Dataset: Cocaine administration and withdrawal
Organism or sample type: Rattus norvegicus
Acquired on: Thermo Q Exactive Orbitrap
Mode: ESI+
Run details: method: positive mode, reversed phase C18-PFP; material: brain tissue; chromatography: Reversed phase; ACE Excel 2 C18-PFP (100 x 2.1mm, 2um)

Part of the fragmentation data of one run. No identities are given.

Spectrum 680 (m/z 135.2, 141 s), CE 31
89.1(999)
93.2(10)
107.2(44)
117.1(15)

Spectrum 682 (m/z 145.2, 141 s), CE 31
85.1(999)
86.2(64)
99.2(37)
103.1(52)
127.1(532)

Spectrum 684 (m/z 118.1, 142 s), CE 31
72.1(999)

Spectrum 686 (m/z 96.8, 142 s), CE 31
55.2(317)
67.1(112)
68.4(123)
69.1(999)
79.2(802)

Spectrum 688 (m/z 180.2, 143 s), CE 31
120.1(53)
121.1(32)
123.2(27)
132.1(60)
133.1(760)
134.1(999)
135.1(260)
136.1(22)
137.2(41)
138.2(235)
145.1(37)
151.1(100)
152.1(204)
153.1(44)
161.0(82)
162.2(237)
163.1(553)
164.2(54)

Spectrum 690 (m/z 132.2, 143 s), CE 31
86.1(999)
113.1(16)
114.1(13)

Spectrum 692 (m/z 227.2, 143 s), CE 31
100.1(62)
117.2(20)
209.2(999)
210.2(36)

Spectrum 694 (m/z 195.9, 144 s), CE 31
89.2(22)
133.2(24)
136.1(10)
137.1(40)
138.2(28)
149.3(11)
150.2(13)
151.1(24)
153.1(14)
154.2(60)
164.0(999)
167.1(13)
168.1(21)
177.1(46)
178.1(65)
179.1(29)
181.6(15)

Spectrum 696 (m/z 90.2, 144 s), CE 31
59.2(18)
61.3(123)
62.1(257)
72.1(999)
73.1(79)
90.2(13)

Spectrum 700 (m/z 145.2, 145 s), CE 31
85.1(999)
86.1(65)
99.1(28)
103.1(48)
126.0(16)
127.1(450)

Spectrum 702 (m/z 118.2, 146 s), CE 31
72.1(999)

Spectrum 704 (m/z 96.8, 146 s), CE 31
55.2(332)
68.1(51)
69.1(999)
79.1(742)
97.1(22)
